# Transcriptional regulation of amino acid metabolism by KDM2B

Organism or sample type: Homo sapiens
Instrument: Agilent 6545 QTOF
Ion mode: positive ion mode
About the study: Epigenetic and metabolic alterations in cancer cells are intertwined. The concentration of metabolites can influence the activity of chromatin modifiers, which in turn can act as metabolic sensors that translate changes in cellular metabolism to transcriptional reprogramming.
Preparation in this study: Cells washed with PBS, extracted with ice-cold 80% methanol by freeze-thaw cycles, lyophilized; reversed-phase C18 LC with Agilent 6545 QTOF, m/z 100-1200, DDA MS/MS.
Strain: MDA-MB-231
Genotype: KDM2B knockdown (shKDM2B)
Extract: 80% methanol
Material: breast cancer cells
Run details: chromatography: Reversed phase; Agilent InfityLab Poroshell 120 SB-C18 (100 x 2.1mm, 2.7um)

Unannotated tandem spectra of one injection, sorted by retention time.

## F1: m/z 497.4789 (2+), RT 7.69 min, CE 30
# very strong [50-100%]
140.1439
# strong [20-50%]
742.6892, 854.8148
# medium [5-20%]
141.1468, 441.4157, 497.4757, 603.5518, 715.6757, 743.6926, 855.8127

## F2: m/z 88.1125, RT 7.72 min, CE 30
# very strong [50-100%]
70.0662
# medium [5-20%]
72.9987
# weak [0-5%]
56.0503, 60.0818, 69.0707, 72.0452

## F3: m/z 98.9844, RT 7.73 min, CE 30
# very strong [50-100%]
98.9845
# weak [0-5%]
55.0552, 58.0299, 69.0342, 70.0657, 71.0499, 72.0452, 83.0862, 89.0031

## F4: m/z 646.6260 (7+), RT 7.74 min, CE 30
# very strong [50-100%]
569.2589, 679.8618, 680.3665, 689.3567, 886.3696, 903.4875, 1032.5280
# strong [20-50%]
560.3222, 802.4437, 1358.7134

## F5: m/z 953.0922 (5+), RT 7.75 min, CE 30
# very strong [50-100%]
1101.5714, 1458.7275, 1459.7427
# strong [20-50%]
787.8992, 949.6987, 953.0942, 1031.5271, 1101.9045, 1170.6184, 1369.7063

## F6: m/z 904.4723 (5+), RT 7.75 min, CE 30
# very strong [50-100%]
679.8615, 1032.5272, 1041.5557, 1041.8107, 1042.0659, 1358.7173, 1359.7150
# strong [20-50%]
689.3577, 1042.2893, 1174.6152

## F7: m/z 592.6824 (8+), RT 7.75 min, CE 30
# very strong [50-100%]
569.2592, 787.8984, 788.4017, 905.4227
# strong [20-50%]
519.2875, 776.3853, 788.9045, 1018.5122, 1119.5833, 1248.6128

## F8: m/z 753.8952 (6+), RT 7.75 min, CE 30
# very strong [50-100%]
679.8616, 680.3672, 689.3574, 886.3712, 903.4877, 1032.5264, 1358.7194, 1359.7178
# strong [20-50%]
887.3661, 1033.5316

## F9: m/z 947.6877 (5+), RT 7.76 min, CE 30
# very strong [50-100%]
1095.5663, 1095.8071, 1096.0824, 1096.3234
# strong [20-50%]
787.8952, 788.3991, 905.4430, 947.7007, 1095.3256, 1574.8204

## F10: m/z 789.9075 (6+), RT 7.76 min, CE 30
# very strong [50-100%]
787.8969, 788.4003, 886.3696
# strong [20-50%]
519.2862, 776.3829, 887.3653, 905.4462, 935.2629, 1119.5793, 1248.6094

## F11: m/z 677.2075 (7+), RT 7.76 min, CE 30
# very strong [50-100%]
569.2573, 787.8965, 788.3997, 886.3692
# strong [20-50%]
519.2860, 788.9030, 887.3623, 905.4458, 1119.5793, 1248.6111

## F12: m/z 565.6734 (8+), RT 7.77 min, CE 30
# very strong [50-100%]
569.2595, 679.8612, 680.3666, 689.3569, 903.4861, 1032.5273
# strong [20-50%]
560.3109, 570.2678, 802.4479, 1358.7148

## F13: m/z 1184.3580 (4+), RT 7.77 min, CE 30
# very strong [50-100%]
1460.4199, 1460.7375, 1461.1083, 1461.4261, 1574.8199, 1575.8263
# strong [20-50%]
1455.0883, 1460.1023, 1461.7441, 1576.8353

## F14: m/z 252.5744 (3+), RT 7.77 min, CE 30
# very strong [50-100%]
58.0659, 140.1437
# strong [20-50%]
365.3133
# medium [5-20%]
57.0709, 141.1469, 308.7918, 309.2923, 477.4413, 478.4411
# weak [0-5%]
98.9842

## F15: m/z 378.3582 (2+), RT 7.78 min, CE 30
# very strong [50-100%]
58.0660, 140.1440
# strong [20-50%]
378.3624, 504.4524, 616.5823
# medium [5-20%]
141.1469, 365.3129, 477.4417, 505.4527, 617.5851

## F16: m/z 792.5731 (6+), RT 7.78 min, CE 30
# very strong [50-100%]
787.8976, 788.4010, 902.3517
# strong [20-50%]
519.2863, 776.3863, 788.9043, 905.4238, 917.5084, 934.9913, 1119.5812

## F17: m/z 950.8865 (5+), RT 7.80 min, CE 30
# very strong [50-100%]
787.8993, 788.4014, 905.4479, 950.8929, 1099.5692, 1099.8113, 1100.0535, 1100.3303, 1574.8264, 1575.8352

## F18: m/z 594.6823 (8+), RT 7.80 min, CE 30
# very strong [50-100%]
787.8970, 788.4025
# strong [20-50%]
519.2847, 569.2552, 648.3369, 688.8632, 776.3847, 788.9056, 905.4208, 1248.6138

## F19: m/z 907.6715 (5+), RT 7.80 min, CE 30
# very strong [50-100%]
689.3591, 903.4926, 904.4955, 1032.5261, 1045.5535, 1045.8101, 1046.0668, 1358.7156, 1359.7050
# strong [20-50%]
679.8774

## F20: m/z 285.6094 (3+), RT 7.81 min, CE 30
# very strong [50-100%]
140.1440
# strong [20-50%]
464.4186
# medium [5-20%]
141.1471, 302.2797, 358.3439, 465.4263, 576.5467, 603.5487
# weak [0-5%]
490.4377, 604.5622

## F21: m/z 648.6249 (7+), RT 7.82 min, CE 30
# very strong [50-100%]
560.3124, 569.2614, 679.8613, 689.3632
# strong [20-50%]
680.3686, 802.4462, 903.4903, 1032.5299, 1358.7170, 1359.7151

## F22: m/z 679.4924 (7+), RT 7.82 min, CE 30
# very strong [50-100%]
787.8970, 788.3997
# strong [20-50%]
569.2593, 776.3808, 788.8975, 902.3475, 905.4304, 906.4293, 1119.5804, 1248.6193

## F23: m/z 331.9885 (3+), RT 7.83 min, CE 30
# very strong [50-100%]
140.1440
# strong [20-50%]
715.6745
# medium [5-20%]
141.1471, 371.8512, 372.3481, 427.9075, 428.4117, 603.5494, 604.5630, 716.6915

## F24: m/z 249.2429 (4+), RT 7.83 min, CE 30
# very strong [50-100%]
140.1440
# strong [20-50%]
464.4185
# medium [5-20%]
141.1471, 302.2798, 358.3431, 358.8456, 465.4172, 490.4365, 576.5472, 603.5513

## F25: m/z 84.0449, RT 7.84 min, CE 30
# very strong [50-100%]
84.0454
# strong [20-50%]
56.0503
# weak [0-5%]
55.0553, 56.9655, 71.9525

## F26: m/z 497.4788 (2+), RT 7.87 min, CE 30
# very strong [50-100%]
140.1440
# strong [20-50%]
742.6921, 854.8177
# medium [5-20%]
141.1472, 441.4169, 497.4770, 603.5500, 715.6748, 743.6906, 855.8140

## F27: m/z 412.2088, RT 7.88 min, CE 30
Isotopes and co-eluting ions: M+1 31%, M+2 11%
# very strong [50-100%]
184.0723
# weak [0-5%]
86.0969, 104.1068, 185.0770

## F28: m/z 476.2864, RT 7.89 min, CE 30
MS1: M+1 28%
# very strong [50-100%]
115.0565, 159.0831
# medium [5-20%]
89.0605, 114.0600, 133.0661, 158.0871, 203.1088
# weak [0-5%]
73.0657, 87.0443, 103.0570

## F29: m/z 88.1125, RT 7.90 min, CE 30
# very strong [50-100%]
70.0662
# medium [5-20%]
72.9987
# weak [0-5%]
56.0503, 68.0504, 69.0707, 71.0692, 72.0452

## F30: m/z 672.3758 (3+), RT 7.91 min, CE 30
# very strong [50-100%]
223.1552, 740.4394, 811.4917
# strong [20-50%]
457.2583, 750.3660, 812.5004, 821.3809, 822.3865, 939.5659, 1010.6063

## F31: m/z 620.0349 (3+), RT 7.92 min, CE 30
# very strong [50-100%]
656.9188, 742.9512, 750.9489, 751.4549
# strong [20-50%]
171.1140, 199.1064, 330.2057, 755.9480, 756.4412, 764.9624

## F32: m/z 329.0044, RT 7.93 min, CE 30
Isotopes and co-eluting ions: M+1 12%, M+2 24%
# very strong [50-100%]
98.9845
# medium [5-20%]
174.9932
# weak [0-5%]
58.0659, 176.9904

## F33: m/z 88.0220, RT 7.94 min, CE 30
# very strong [50-100%]
70.0662
# medium [5-20%]
69.0707, 72.9988
# weak [0-5%]
56.0503, 68.0504, 71.0647

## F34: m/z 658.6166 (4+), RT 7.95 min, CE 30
# very strong [50-100%]
658.6159, 759.9310, 760.4478, 795.4610, 795.9535, 796.4649
# strong [20-50%]
695.8959, 914.4588, 931.5324, 932.0449

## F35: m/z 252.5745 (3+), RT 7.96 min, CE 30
# very strong [50-100%]
58.0660, 140.1440
# medium [5-20%]
57.0709, 70.5443, 98.9845, 197.1175, 308.7927, 309.2931, 365.3144, 477.4431

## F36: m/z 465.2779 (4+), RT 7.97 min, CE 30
# very strong [50-100%]
132.1025, 432.6047, 621.3821, 621.8846, 656.9040, 657.4186, 750.9391, 751.4589, 755.9531, 756.4462

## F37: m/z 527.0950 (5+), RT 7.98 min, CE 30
# very strong [50-100%]
657.3223
# strong [20-50%]
399.2352, 597.5862, 615.3470, 621.3553, 621.6934, 622.6059, 696.4011, 731.4132, 795.4639

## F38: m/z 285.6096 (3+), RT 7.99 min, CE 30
# very strong [50-100%]
140.1440
# strong [20-50%]
464.4183
# medium [5-20%]
141.1471, 165.0907, 302.2796, 465.4252, 576.5474, 603.5500, 604.5626
# weak [0-5%]
358.3439

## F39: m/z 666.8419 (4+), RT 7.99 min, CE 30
# very strong [50-100%]
227.0668, 316.1160
# strong [20-50%]
187.0715, 189.0873, 245.0764, 288.1179, 387.1538, 982.5318, 1090.0874, 1090.5654

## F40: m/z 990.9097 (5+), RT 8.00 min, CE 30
# very strong [50-100%]
887.9523, 1105.5739, 1149.8534
# strong [20-50%]
888.4579, 978.7162, 987.7223, 990.9097, 1133.6082, 1134.1151, 1150.1123

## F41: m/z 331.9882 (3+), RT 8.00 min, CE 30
# very strong [50-100%]
140.1440
# medium [5-20%]
141.1471, 371.8507, 372.3483, 427.9160, 428.4123, 603.5494, 604.5625, 715.6736, 716.6911

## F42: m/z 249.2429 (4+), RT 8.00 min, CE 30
# very strong [50-100%]
140.1440
# strong [20-50%]
464.4184
# medium [5-20%]
141.1469, 302.2799, 302.7842, 358.3427, 358.8456, 465.4264, 576.5465, 603.5622

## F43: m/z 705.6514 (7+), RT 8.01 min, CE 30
# very strong [50-100%]
569.2614, 773.3180, 778.8958, 886.3379, 887.9810, 888.4580
# strong [20-50%]
592.6429, 879.4597, 888.9606, 917.5087

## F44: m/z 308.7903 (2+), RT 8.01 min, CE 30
# very strong [50-100%]
57.0710, 58.0660, 140.1440
# strong [20-50%]
365.3148, 504.4520
# medium [5-20%]
236.8786, 252.7290, 366.3137, 477.4445, 505.4542

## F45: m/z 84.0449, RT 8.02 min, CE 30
# very strong [50-100%]
84.0454
# strong [20-50%]
56.0503
# weak [0-5%]
55.0552, 56.9655, 71.9525

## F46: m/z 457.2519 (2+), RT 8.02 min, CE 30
# very strong [50-100%]
70.0661, 86.0969, 185.1638
# strong [20-50%]
148.0614, 213.1584
# medium [5-20%]
72.0817, 171.1133, 242.1517, 243.1089, 356.1909

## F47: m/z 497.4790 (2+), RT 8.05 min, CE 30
# very strong [50-100%]
140.1439
# strong [20-50%]
742.6893, 854.8149
# medium [5-20%]
141.1470, 441.4161, 497.4781, 603.5593, 715.6754, 743.6926, 855.8109

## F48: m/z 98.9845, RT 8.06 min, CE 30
# very strong [50-100%]
98.9845
# weak [0-5%]
55.0552, 70.0657, 71.0499, 81.0700, 83.0862

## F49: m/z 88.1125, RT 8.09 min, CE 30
# very strong [50-100%]
70.0662
# medium [5-20%]
69.0707, 72.9988
# weak [0-5%]
56.0503, 68.0504, 72.0817

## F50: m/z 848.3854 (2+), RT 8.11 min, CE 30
# very strong [50-100%]
716.3381, 944.4431, 1116.4926
# strong [20-50%]
262.0714, 279.0986, 296.1225, 829.4335, 945.4664, 1301.5820, 1372.6405

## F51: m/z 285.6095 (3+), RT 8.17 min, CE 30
# very strong [50-100%]
140.1440
# strong [20-50%]
464.4175
# medium [5-20%]
141.1469, 165.0908, 251.1286, 302.2793, 358.3429, 465.4258, 576.5457, 603.5469

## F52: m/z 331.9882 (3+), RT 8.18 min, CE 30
# very strong [50-100%]
140.1440
# medium [5-20%]
141.1471, 371.8509, 427.9155, 428.4117, 603.5494, 604.5621, 715.6729, 716.6899, 742.6898

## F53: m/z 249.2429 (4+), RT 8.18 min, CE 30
# very strong [50-100%]
140.1440
# strong [20-50%]
464.4190
# medium [5-20%]
141.1473, 302.2798, 358.3435, 358.8462, 465.4256, 576.5464, 577.5483, 603.5508

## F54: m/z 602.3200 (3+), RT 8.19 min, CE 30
# very strong [50-100%]
129.1030
# strong [20-50%]
226.1539, 240.1344, 315.1681, 520.2436
# medium [5-20%]
249.1213, 277.1164, 376.1866, 443.2603, 521.2466

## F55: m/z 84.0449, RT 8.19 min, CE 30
# very strong [50-100%]
84.0454
# strong [20-50%]
56.0503
# medium [5-20%]
55.0552
# weak [0-5%]
71.9525

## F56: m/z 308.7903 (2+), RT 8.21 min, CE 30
# very strong [50-100%]
58.0660, 140.1441
# strong [20-50%]
365.3139, 477.4344
# medium [5-20%]
57.0709, 208.1456, 236.8786, 308.7917, 366.3164, 391.3274

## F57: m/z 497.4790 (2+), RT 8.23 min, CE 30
# very strong [50-100%]
140.1439
# strong [20-50%]
742.6907, 854.8153
# medium [5-20%]
141.1467, 441.4166, 497.4763, 603.5500, 715.6699, 743.6921, 855.8087

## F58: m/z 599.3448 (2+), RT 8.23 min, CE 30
# very strong [50-100%]
129.1023
# strong [20-50%]
84.0812, 209.0921, 226.1182, 240.1358, 260.1960, 339.2014
# medium [5-20%]
86.0970, 239.1493, 243.1448

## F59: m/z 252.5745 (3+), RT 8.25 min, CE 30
# very strong [50-100%]
58.0660
# strong [20-50%]
98.9843, 140.1438
# medium [5-20%]
57.0709, 71.4607, 197.1175, 308.7881, 365.3140, 367.3292, 477.4429

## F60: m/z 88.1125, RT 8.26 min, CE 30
# very strong [50-100%]
70.0662
# medium [5-20%]
56.0502, 72.9988
# weak [0-5%]
68.0504, 69.0707, 71.0692, 72.0452
